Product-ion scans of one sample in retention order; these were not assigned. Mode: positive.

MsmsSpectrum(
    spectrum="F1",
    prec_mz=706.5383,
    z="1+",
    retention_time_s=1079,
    Mz=[184.010, 429.318, 687.674, 688.685, 689.531],
    rel=[100, 3, 4, 14, 44]
)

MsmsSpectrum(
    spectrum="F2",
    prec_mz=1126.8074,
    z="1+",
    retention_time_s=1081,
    Mz=[625.495, 643.453, 661.427, 662.612, 675.438, 848.797, 961.926, 1108.913],
    rel=[3, 27, 100, 3, 6, 3, 4, 18]
)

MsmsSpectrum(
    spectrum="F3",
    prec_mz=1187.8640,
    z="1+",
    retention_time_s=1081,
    Mz=[645.534, 661.565, 662.574, 663.507, 664.644, 677.547, 757.653, 764.591, 892.390, 982.969, 1013.657, 1039.841, 1076.917, 1102.031, 1124.874, 1129.840, 1134.282, 1144.960, 1151.924, 1156.031, 1169.886, 1171.064],
    rel=[11, 20, 29, 59, 26, 7, 8, 8, 7, 7, 10, 8, 8, 9, 10, 80, 7, 12, 40, 23, 100, 25]
)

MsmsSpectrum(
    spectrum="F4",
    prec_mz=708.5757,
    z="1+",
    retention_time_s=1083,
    Mz=[184.035, 185.025, 236.114, 391.356, 409.380, 454.406, 472.422, 473.418, 567.548, 689.635, 690.681, 691.612],
    rel=[18, 4, 2, 2, 3, 35, 100, 4, 7, 8, 15, 3]
)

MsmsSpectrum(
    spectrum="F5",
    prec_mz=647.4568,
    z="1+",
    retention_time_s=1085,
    Mz=[339.301, 381.420, 383.414, 395.347, 401.252, 535.374, 563.469, 591.441, 619.501, 629.553],
    rel=[16, 2, 3, 6, 4, 15, 5, 100, 15, 8]
)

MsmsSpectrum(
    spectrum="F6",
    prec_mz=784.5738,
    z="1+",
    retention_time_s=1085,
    Mz=[183.988, 184.985, 185.999, 594.729, 766.685],
    rel=[100, 26, 9, 4, 13]
)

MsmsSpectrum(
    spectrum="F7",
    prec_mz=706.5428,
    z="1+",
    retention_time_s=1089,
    Mz=[165.139, 184.015, 364.303, 429.401, 551.615, 687.665, 688.811, 689.562],
    rel=[3, 53, 2, 7, 3, 5, 28, 100]
)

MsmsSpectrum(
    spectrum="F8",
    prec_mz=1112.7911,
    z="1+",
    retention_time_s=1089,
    Mz=[117.956, 201.124, 314.209, 326.362, 379.247, 424.420, 466.255, 480.999, 521.434, 588.500, 606.519, 615.392, 617.411, 625.368, 634.519, 643.379, 753.778, 758.531, 781.952, 796.510, 998.860, 1112.789],
    rel=[5, 8, 7, 6, 5, 6, 6, 4, 15, 8, 21, 5, 5, 6, 7, 11, 5, 5, 5, 5, 5, 100]
)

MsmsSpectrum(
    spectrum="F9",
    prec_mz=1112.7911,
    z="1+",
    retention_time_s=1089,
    Mz=[592.337, 625.385, 643.385, 661.383, 662.149, 947.769, 1094.795],
    rel=[5, 5, 44, 100, 3, 3, 22]
)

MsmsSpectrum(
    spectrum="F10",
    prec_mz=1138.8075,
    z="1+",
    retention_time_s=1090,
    Mz=[592.405, 625.410, 643.403, 657.474, 661.416, 662.298, 675.411, 955.809, 973.748, 1120.950],
    rel=[4, 8, 51, 3, 100, 2, 7, 2, 3, 21]
)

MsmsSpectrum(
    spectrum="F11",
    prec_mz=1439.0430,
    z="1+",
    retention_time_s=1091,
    Mz=[1263.126, 1264.129],
    rel=[100, 83]
)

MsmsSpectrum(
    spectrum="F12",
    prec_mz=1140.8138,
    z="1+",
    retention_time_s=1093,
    Mz=[592.416, 593.427, 625.449, 626.341, 627.489, 643.381, 644.432, 645.501, 658.563, 659.572, 661.414, 662.440, 663.414, 676.404, 677.456, 956.825, 957.811, 975.777, 1104.867, 1112.925, 1122.874],
    rel=[3, 5, 3, 4, 6, 28, 50, 32, 3, 2, 49, 100, 65, 6, 5, 3, 3, 6, 2, 3, 58]
)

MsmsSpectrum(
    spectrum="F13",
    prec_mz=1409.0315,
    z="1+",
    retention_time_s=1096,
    Mz=[1233.085, 1234.087],
    rel=[100, 80]
)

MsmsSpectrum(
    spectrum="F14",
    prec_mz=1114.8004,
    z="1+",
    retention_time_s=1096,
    Mz=[592.472, 593.492, 594.623, 626.476, 627.563, 643.415, 644.446, 645.460, 661.445, 662.445, 663.448, 664.586, 931.758, 949.903, 955.730, 976.524, 983.730, 1001.900, 1047.038, 1070.839, 1078.912, 1096.822],
    rel=[7, 3, 3, 3, 3, 20, 43, 23, 44, 100, 61, 2, 3, 5, 2, 2, 4, 5, 3, 4, 3, 58]
)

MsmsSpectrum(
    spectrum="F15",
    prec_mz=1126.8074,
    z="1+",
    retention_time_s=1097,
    Mz=[592.487, 625.438, 643.451, 657.562, 661.458, 675.473, 679.443, 961.952, 1108.880],
    rel=[5, 7, 52, 12, 100, 21, 2, 4, 27]
)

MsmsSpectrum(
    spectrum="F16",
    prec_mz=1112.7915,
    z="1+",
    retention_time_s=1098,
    Mz=[592.409, 625.547, 643.451, 661.445, 679.514, 929.919, 947.849, 1094.850],
    rel=[4, 5, 46, 100, 3, 2, 4, 22]
)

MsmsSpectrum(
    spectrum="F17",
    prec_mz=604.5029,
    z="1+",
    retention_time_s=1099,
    Mz=[227.163, 247.204, 255.181, 265.169, 266.293, 283.335, 319.324, 321.256, 339.329, 375.238, 376.312, 475.361, 529.645, 530.501, 544.511, 545.590, 558.564, 568.507, 569.459, 585.661, 586.532, 587.477],
    rel=[12, 7, 16, 35, 8, 5, 4, 13, 4, 31, 26, 5, 6, 4, 33, 14, 5, 7, 9, 23, 100, 44]
)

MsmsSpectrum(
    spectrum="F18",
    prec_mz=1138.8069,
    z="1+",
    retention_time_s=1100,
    Mz=[592.442, 625.527, 643.451, 647.414, 657.601, 661.438, 675.530, 955.850, 973.955, 1120.902],
    rel=[5, 7, 50, 5, 3, 100, 4, 3, 4, 21]
)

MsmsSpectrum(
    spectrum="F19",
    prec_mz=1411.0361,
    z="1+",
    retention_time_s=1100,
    Mz=[1233.199, 1234.201, 1235.173, 1236.166],
    rel=[10, 100, 58, 12]
)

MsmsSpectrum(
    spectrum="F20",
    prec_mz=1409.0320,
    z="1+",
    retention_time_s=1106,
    Mz=[1233.098, 1234.107],
    rel=[100, 83]
)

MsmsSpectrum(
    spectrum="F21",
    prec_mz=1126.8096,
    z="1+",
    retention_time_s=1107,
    Mz=[592.423, 625.402, 639.526, 643.429, 657.443, 661.411, 662.187, 675.520, 804.540, 943.710, 961.749, 1013.827, 1082.838, 1090.852, 1108.856, 1109.818],
    rel=[6, 6, 2, 44, 9, 100, 4, 19, 4, 2, 3, 4, 5, 3, 36, 3]
)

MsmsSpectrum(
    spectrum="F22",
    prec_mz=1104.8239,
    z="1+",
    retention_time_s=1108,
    Mz=[558.513, 591.438, 609.457, 627.455, 645.502, 955.829, 973.742, 1086.833],
    rel=[5, 5, 38, 100, 2, 2, 5, 19]
)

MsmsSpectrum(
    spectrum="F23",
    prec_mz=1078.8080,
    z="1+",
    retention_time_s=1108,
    Mz=[173.128, 183.112, 201.123, 296.196, 310.213, 314.206, 379.236, 397.244, 424.414, 427.291, 452.409, 478.300, 496.311, 521.430, 539.442, 581.394, 588.508, 591.385, 606.520, 609.395, 627.411, 634.516],
    rel=[19, 11, 29, 32, 17, 34, 11, 22, 29, 14, 26, 24, 25, 67, 19, 15, 13, 34, 48, 100, 17, 30]
)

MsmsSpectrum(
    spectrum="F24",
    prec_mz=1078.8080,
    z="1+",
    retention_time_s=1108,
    Mz=[558.396, 591.374, 609.403, 627.448, 645.479, 929.676, 947.752, 1060.808],
    rel=[5, 6, 44, 100, 3, 3, 5, 29]
)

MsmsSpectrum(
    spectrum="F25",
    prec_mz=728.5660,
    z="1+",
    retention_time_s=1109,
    Mz=[95.085, 109.101, 168.078, 184.073, 266.248, 302.284, 303.287, 313.328, 362.305, 363.309, 551.501, 569.512, 587.522, 692.656, 709.659, 710.665],
    rel=[4, 2, 2, 100, 2, 7, 6, 2, 4, 6, 11, 22, 22, 3, 3, 4]
)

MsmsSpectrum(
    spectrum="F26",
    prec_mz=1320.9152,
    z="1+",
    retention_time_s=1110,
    Mz=[349.267, 393.452, 434.457, 734.302, 759.943, 831.032, 860.676, 941.870, 984.907, 1024.937, 1028.102, 1036.015, 1084.836, 1202.019, 1232.177, 1262.870, 1266.013, 1279.192, 1284.944, 1288.932, 1303.113, 1303.757],
    rel=[9, 11, 13, 11, 12, 14, 13, 21, 13, 10, 18, 27, 14, 11, 11, 14, 46, 9, 35, 14, 100, 11]
)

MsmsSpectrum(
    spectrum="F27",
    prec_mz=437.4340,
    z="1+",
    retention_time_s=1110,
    Mz=[95.109, 109.059, 111.090, 123.018, 137.102, 151.177, 165.148, 289.276, 305.367, 317.320, 345.344, 401.389, 419.377, 420.283, 437.431],
    rel=[4, 5, 3, 5, 3, 2, 2, 2, 2, 2, 2, 35, 76, 2, 100]
)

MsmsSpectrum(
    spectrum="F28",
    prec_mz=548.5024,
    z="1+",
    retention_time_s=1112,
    Mz=[259.202, 272.311, 276.243, 277.234, 294.250, 310.309, 314.257, 368.290, 518.531, 530.518, 548.510],
    rel=[18, 11, 12, 10, 6, 5, 4, 18, 8, 100, 6]
)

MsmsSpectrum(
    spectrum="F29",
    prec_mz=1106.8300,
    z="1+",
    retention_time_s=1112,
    Mz=[478.240, 479.376, 497.386, 558.431, 559.446, 592.448, 593.486, 609.515, 610.432, 611.455, 627.433, 628.485, 629.460, 646.550, 957.844, 975.675, 993.814, 1070.934, 1088.958],
    rel=[2, 3, 2, 3, 6, 6, 4, 27, 38, 30, 44, 100, 63, 3, 5, 10, 2, 3, 51]
)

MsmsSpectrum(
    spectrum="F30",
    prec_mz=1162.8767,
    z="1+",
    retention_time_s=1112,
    Mz=[213.756, 271.049, 314.208, 373.774, 427.289, 450.427, 478.430, 496.314, 524.453, 544.620, 547.446, 591.385, 609.395, 627.407, 660.533, 765.185, 791.639, 811.583, 949.571, 999.992, 1036.712, 1048.527],
    rel=[11, 10, 18, 11, 12, 18, 17, 26, 11, 10, 53, 43, 100, 27, 28, 11, 11, 11, 11, 13, 11, 11]
)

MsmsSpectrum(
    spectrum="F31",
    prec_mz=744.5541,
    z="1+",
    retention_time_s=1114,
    Mz=[183.989, 311.254, 474.502, 537.575, 547.588, 565.519, 582.633, 588.638, 589.660, 667.677, 668.687, 685.692, 686.739, 708.725, 709.611, 725.723, 726.655, 727.598],
    rel=[100, 29, 5, 3, 13, 35, 5, 4, 2, 4, 3, 6, 4, 3, 4, 14, 27, 6]
)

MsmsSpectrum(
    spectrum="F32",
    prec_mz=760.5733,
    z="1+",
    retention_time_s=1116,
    Mz=[183.996, 184.990, 185.995, 619.573, 684.721, 701.668, 702.705, 724.709, 728.759, 741.757, 742.689],
    rel=[100, 28, 11, 2, 4, 2, 9, 5, 3, 6, 27]
)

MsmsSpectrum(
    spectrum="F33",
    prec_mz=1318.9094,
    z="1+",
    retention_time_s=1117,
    Mz=[275.161, 442.047, 491.580, 543.493, 609.771, 709.920, 711.816, 730.321, 758.716, 837.907, 923.552, 965.927, 969.576, 973.842, 1003.923, 1007.693, 1033.903, 1107.109, 1235.833, 1242.939, 1287.445, 1301.064],
    rel=[19, 16, 22, 12, 17, 23, 12, 20, 28, 11, 12, 11, 11, 21, 17, 25, 29, 18, 16, 19, 25, 100]
)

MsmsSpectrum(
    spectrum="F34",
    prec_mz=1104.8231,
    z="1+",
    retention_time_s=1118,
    Mz=[102.125, 131.906, 158.940, 201.920, 299.009, 335.691, 374.079, 395.915, 450.435, 478.299, 543.228, 547.445, 561.387, 609.400, 632.540, 659.274, 669.281, 913.980],
    rel=[31, 31, 37, 33, 34, 39, 45, 31, 45, 34, 31, 85, 38, 71, 100, 47, 38, 35]
)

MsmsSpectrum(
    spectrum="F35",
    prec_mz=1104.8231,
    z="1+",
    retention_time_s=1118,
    Mz=[558.355, 591.425, 609.377, 627.417, 645.504, 955.765, 973.822, 991.665, 1086.822, 1104.831],
    rel=[6, 5, 44, 100, 3, 3, 4, 2, 23, 23]
)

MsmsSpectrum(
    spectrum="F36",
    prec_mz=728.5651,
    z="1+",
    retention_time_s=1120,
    Mz=[95.085, 104.107, 109.101, 168.077, 184.073, 551.504, 569.511, 587.521, 638.592, 709.651],
    rel=[4, 5, 3, 4, 100, 3, 6, 5, 3, 2]
)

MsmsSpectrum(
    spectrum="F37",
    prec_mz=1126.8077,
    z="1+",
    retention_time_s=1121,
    Mz=[592.365, 625.440, 643.390, 661.380, 675.519, 679.441, 961.899, 1108.847],
    rel=[4, 7, 46, 100, 4, 2, 3, 18]
)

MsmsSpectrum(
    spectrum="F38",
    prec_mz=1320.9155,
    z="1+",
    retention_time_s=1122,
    Mz=[625.380, 667.742, 762.971, 793.896, 795.981, 847.862, 863.882, 876.363, 895.661, 926.052, 957.876, 1007.621, 1164.103, 1226.877, 1252.552, 1285.918, 1288.961, 1294.149, 1302.924, 1303.964, 1305.946, 1311.335],
    rel=[7, 7, 11, 9, 7, 9, 8, 8, 14, 9, 8, 10, 6, 7, 7, 7, 17, 7, 100, 25, 7, 15]
)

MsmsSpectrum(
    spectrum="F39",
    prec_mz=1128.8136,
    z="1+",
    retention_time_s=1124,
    Mz=[592.560, 593.375, 594.388, 625.462, 626.439, 627.515, 643.463, 644.450, 645.493, 658.524, 659.522, 661.470, 662.469, 663.465, 675.494, 676.478, 677.523, 945.680, 963.872, 1092.977, 1110.882, 1111.936],
    rel=[3, 6, 3, 2, 5, 5, 21, 43, 31, 7, 4, 45, 100, 73, 6, 13, 10, 4, 5, 3, 56, 2]
)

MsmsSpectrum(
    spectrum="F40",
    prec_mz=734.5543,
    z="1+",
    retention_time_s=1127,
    Mz=[95.085, 98.060, 133.101, 135.117, 147.117, 184.073, 185.077, 259.242, 274.253, 276.268, 278.247, 294.279, 356.294, 374.305, 472.362, 508.487, 524.482, 536.482, 538.497, 554.493, 556.508, 692.636],
    rel=[4, 5, 4, 4, 4, 65, 11, 12, 8, 100, 20, 11, 5, 10, 5, 14, 11, 28, 6, 12, 6, 4]
)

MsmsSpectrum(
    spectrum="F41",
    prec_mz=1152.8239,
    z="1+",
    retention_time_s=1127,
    Mz=[606.397, 625.552, 639.458, 643.493, 657.446, 661.459, 675.444, 969.782, 987.884, 1116.894, 1134.899],
    rel=[4, 2, 6, 14, 52, 25, 100, 2, 5, 2, 29]
)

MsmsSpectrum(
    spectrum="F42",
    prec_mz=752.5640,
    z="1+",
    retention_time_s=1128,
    Mz=[104.107, 132.102, 166.063, 169.026, 184.073, 210.089, 466.329, 514.327, 752.566],
    rel=[29, 3, 4, 2, 85, 2, 6, 3, 100]
)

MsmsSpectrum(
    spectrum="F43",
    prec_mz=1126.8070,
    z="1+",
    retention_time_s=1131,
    Mz=[592.407, 625.398, 643.366, 657.422, 661.387, 662.138, 675.415, 679.519, 943.868, 961.837, 1108.751, 1126.821],
    rel=[2, 7, 48, 17, 100, 3, 35, 2, 2, 3, 27, 16]
)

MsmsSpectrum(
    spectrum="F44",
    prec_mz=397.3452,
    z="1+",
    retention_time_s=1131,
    Mz=[121.136, 135.041, 149.072, 161.020, 163.058, 175.024, 177.088, 189.064, 191.192, 203.168, 205.228, 229.156, 243.180, 253.213, 257.163, 261.179, 271.098, 275.224, 301.308, 315.296, 339.232, 379.291],
    rel=[3, 5, 6, 7, 23, 6, 12, 4, 8, 3, 6, 3, 6, 3, 6, 100, 6, 5, 4, 5, 7, 26]
)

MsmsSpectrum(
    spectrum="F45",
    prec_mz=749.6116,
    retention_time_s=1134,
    Mz=[132.102, 184.073, 199.180, 227.175, 245.186, 392.354, 410.363, 477.441, 491.457, 505.436, 519.450, 523.444, 590.523, 594.515, 633.591, 636.529, 647.609, 707.629, 731.624],
    rel=[2, 6, 15, 9, 21, 2, 4, 52, 5, 100, 10, 6, 3, 2, 5, 3, 4, 6, 2]
)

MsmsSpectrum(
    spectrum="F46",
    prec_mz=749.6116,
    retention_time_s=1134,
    Mz=[245.084, 358.198, 505.433, 523.378, 608.630, 618.496, 636.479, 637.301, 650.637, 707.692, 721.571, 730.902, 731.632],
    rel=[9, 7, 9, 3, 3, 13, 100, 2, 4, 2, 4, 2, 14]
)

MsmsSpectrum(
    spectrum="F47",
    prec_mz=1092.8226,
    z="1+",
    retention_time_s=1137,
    Mz=[103.077, 108.012, 133.045, 133.889, 143.829, 211.986, 221.846, 296.198, 314.204, 332.340, 352.727, 362.937, 375.885, 397.887, 496.313, 535.444, 591.383, 609.394, 620.538, 648.531, 659.285, 671.316],
    rel=[29, 29, 26, 28, 31, 28, 27, 59, 40, 27, 27, 26, 32, 28, 44, 100, 44, 72, 90, 44, 31, 26]
)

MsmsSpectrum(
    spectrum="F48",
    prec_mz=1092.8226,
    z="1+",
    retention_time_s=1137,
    Mz=[478.303, 558.491, 591.389, 609.420, 623.603, 627.471, 628.206, 641.455, 645.491, 943.760, 961.894, 979.852, 1074.899],
    rel=[2, 4, 5, 47, 3, 100, 4, 9, 2, 2, 5, 2, 24]
)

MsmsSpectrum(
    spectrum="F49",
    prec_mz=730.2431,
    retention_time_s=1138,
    Mz=[95.085, 104.107, 163.060, 184.073, 237.079, 251.237, 311.098, 575.502, 712.604],
    rel=[2, 2, 2, 73, 75, 6, 4, 100, 2]
)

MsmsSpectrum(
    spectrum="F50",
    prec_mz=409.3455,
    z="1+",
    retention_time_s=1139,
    Mz=[133.023, 149.151, 163.151, 173.121, 175.059, 189.115, 203.114, 215.115, 217.193, 253.225, 255.106, 269.108, 271.158, 273.181, 297.290, 307.162, 311.198, 325.232, 339.220, 351.254, 353.350, 391.316],
    rel=[30, 10, 11, 16, 22, 50, 21, 12, 20, 16, 13, 46, 62, 85, 10, 10, 27, 55, 10, 30, 10, 100]
)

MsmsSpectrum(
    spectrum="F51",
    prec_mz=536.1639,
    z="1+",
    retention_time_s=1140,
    Mz=[147.065, 149.045, 221.084, 223.063, 239.095, 281.050, 299.061, 326.965, 341.017, 344.976, 355.070, 359.028, 415.036, 503.107],
    rel=[22, 28, 12, 9, 2, 100, 38, 15, 16, 9, 2, 6, 41, 2]
)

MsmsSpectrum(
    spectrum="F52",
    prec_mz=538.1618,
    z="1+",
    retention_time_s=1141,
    Mz=[147.065, 149.045, 149.062, 151.041, 221.084, 223.076, 281.050, 282.051, 283.048, 299.061, 300.062, 301.058, 326.964, 327.965, 328.962, 341.017, 343.015, 346.973, 361.026, 415.035, 416.036, 417.034],
    rel=[37, 43, 10, 13, 14, 9, 89, 40, 100, 34, 16, 36, 7, 7, 20, 9, 21, 12, 8, 9, 11, 76]
)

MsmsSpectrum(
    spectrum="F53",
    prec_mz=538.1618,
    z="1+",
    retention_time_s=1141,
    Mz=[281.014, 282.029, 283.005, 504.241, 505.141, 519.615, 521.031, 521.775],
    rel=[8, 5, 11, 4, 38, 2, 100, 3]
)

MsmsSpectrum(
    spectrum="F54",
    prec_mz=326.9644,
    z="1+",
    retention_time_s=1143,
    Mz=[117.142, 129.038, 131.101, 134.941, 157.118, 169.138, 185.158, 200.894, 205.247, 221.175, 223.199, 243.198, 250.849, 266.984, 269.238, 285.222, 299.190, 307.851, 309.336, 310.353, 314.070, 316.220],
    rel=[11, 13, 18, 10, 14, 14, 5, 42, 6, 11, 9, 13, 8, 11, 14, 44, 42, 8, 100, 20, 25, 12]
)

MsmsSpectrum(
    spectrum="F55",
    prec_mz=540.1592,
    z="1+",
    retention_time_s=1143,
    Mz=[281.050, 282.001, 283.028, 284.035, 285.012, 506.264, 507.129, 523.070],
    rel=[3, 3, 10, 4, 5, 4, 36, 100]
)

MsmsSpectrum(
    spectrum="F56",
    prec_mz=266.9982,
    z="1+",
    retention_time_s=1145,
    Mz=[248.983, 250.983],
    rel=[58, 100]
)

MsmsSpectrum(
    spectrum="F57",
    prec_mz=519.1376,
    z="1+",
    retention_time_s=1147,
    Mz=[151.026, 220.989, 262.330, 264.318, 281.042, 298.927, 301.250, 365.324, 468.521, 500.402, 501.753, 503.104],
    rel=[3, 5, 3, 7, 59, 5, 3, 2, 2, 10, 11, 100]
)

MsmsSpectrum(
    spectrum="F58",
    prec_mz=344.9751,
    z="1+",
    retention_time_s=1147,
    Mz=[141.123, 175.213, 183.194, 199.023, 218.041, 231.026, 243.023, 253.281, 257.224, 259.076, 261.257, 276.177, 277.760, 289.095, 299.125, 303.115, 309.296, 326.204, 327.161, 330.342],
    rel=[5, 8, 8, 8, 5, 17, 6, 13, 5, 10, 16, 5, 14, 40, 4, 23, 15, 14, 100, 15]
)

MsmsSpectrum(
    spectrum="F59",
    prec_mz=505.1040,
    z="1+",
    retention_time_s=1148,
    Mz=[147.065, 149.045, 149.062, 150.044, 151.041, 221.085, 223.080, 281.050, 282.051, 283.048, 299.061, 300.060, 301.058, 326.965, 327.965, 328.962, 341.019, 343.015, 344.975, 346.972, 416.039, 417.033],
    rel=[85, 100, 18, 14, 28, 28, 17, 82, 31, 94, 28, 16, 36, 18, 11, 37, 16, 34, 9, 31, 11, 69]
)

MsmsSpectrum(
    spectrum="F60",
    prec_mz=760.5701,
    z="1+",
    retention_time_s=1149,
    Mz=[184.073, 185.077, 186.077, 496.363, 498.378, 500.394],
    rel=[100, 24, 9, 2, 7, 2]
)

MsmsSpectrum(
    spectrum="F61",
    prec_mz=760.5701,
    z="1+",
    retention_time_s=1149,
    Mz=[183.961, 185.031, 185.979, 478.398, 480.358, 481.357, 482.424, 496.338, 497.371, 498.397, 499.396, 500.372, 501.544, 598.622, 702.718, 742.534],
    rel=[100, 22, 14, 6, 15, 2, 7, 13, 2, 46, 6, 15, 2, 5, 4, 12]
)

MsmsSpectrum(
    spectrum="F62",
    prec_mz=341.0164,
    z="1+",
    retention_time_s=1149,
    Mz=[165.107, 173.094, 191.162, 201.201, 216.141, 217.106, 219.109, 263.206, 265.146, 271.127, 281.184, 283.150, 285.145, 287.128, 299.074, 305.342, 322.230, 323.217, 324.969, 326.003, 326.861, 331.187],
    rel=[6, 4, 6, 5, 3, 3, 5, 3, 8, 5, 6, 8, 10, 5, 8, 6, 8, 17, 100, 78, 8, 4]
)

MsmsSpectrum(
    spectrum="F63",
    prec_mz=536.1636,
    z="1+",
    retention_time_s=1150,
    Mz=[147.065, 149.045, 221.084, 223.063, 239.094, 281.051, 299.061, 326.965, 341.017, 344.976, 355.070, 359.028, 415.036, 503.107],
    rel=[23, 28, 13, 9, 2, 100, 38, 15, 16, 9, 2, 6, 41, 2]
)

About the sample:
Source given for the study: soil microbial community
Acquired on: LTQ Orbitrap Velos Pro
Sample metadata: method: LC-MS/MS positive mode, reversed-phase lipidomics; time: 10 min after wet-up; treatment: rewetting with water to 19% gravimetric water; material: arid grassland soil
Data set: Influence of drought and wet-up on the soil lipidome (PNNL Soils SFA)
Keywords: soil lipidomics, drought, wet-up
MassIVE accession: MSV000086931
